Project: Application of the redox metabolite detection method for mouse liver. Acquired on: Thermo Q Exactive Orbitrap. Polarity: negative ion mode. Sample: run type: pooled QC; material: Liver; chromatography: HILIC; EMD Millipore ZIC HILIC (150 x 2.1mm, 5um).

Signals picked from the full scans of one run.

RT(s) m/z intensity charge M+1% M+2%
515 137.036 4.9e4 - - -
515 127.040 3.4e4 - - -
515 211.134 2.6e4 - - -
515 125.900 2.2e4 - - -
515 262.153 2.2e4 - - -
515 197.155 2.0e4 - - -
515 310.078 2.0e4 - - -
516 111.009 1.4e5 - - -
516 323.079 1.1e5 - - -
516 158.127 9.9e4 - - -
516 141.017 9.8e4 - - -
516 308.099 8.8e4 - - -
516 353.072 8.3e4 - - -
516 426.938 7.7e4 - - -
516 152.989 7.0e4 - - -
516 350.975 6.5e4 - - -
516 206.031 5.6e4 - - -
516 312.172 5.5e4 - - -
516 343.967 5.0e4 - - -
516 417.951 4.7e4 - - -
516 280.029 4.4e4 - - -
516 260.993 4.4e4 - - -
516 417.188 4.3e4 - - -
516 239.140 3.7e4 - - -
516 86.000 3.6e4 - - -
516 97.030 3.6e4 - - -
516 322.083 3.4e4 - - -
516 294.135 3.3e4 - - -
516 288.008 3.3e4 - - -
516 165.997 2.6e4 - - -
516 418.943 2.5e4 - - -
516 199.982 2.4e4 - - -
516 201.038 2.4e4 - - -
516 227.129 2.3e4 - - -
516 94.030 2.3e4 - - -
516 255.019 2.2e4 - - -
516 118.966 2.2e4 - - -
516 102.020 2.1e4 - - -
516 149.061 1.9e4 - - -
516 321.210 1.9e4 - - -
516 337.206 1.8e4 - - -
517 353.201 2.2e4 - - -
518 115.040 1.6e5 - - -
518 99.009 1.3e5 - - -
518 169.992 1.2e5 - - -
518 241.145 3.5e4 - - -
518 195.124 3.4e4 - - -
518 277.145 3.2e4 - - -
518 207.012 2.7e4 - - -
518 146.961 2.7e4 - - -
518 116.035 2.6e4 - - -
518 201.113 2.5e4 - - -
518 270.252 2.4e4 - - -
518 183.967 2.4e4 - - -
518 378.043 2.3e4 - - -
518 549.112 2.2e4 - - -
519 83.014 7.9e4 - - -
519 373.083 3.7e4 - - -
519 199.134 2.6e4 - - -
519 289.054 2.5e4 - - -
519 375.115 2.3e4 - - -
519 142.051 2.1e4 - - -
519 247.063 1.8e4 - - -
520 299.025 1.3e5 1 8 -
520 413.092 9.1e4 - - -
521 387.079 1.4e5 - - -
521 153.017 9.1e4 - - -
521 397.018 8.1e4 - - -
521 463.094 6.2e4 - - -
521 282.034 6.1e4 - - -
521 548.172 4.0e4 - - -
521 159.030 3.6e4 - - -
521 298.029 3.5e4 - - -
521 234.158 3.3e4 - - -
521 191.068 3.3e4 - - -
521 369.019 3.2e4 - - -
521 107.050 3.2e4 - - -
521 479.088 3.0e4 - - -
521 372.103 2.9e4 - - -
521 221.047 2.8e4 - - -
521 159.103 2.7e4 - - -
521 72.017 2.7e4 - - -
521 166.023 2.4e4 - - -
521 137.987 2.3e4 - - -
521 286.920 2.0e4 - - -
521 174.013 1.9e4 - - -
521 182.010 1.8e4 - - -
521 280.207 1.8e4 - - -
522 298.115 1.4e5 - - -
522 399.096 4.6e4 - - -
522 473.240 1.8e4 - - -
522 242.052 1.7e5 - - -
522 111.009 1.7e5 - - -
522 359.120 1.3e5 - - -
522 439.149 1.1e5 1 20 -
522 195.063 1.1e5 - - -
522 96.977 1.1e5 - - -
522 377.043 9.6e4 2 35 -
522 396.971 6.2e4 - - -
522 205.052 4.7e4 - - -
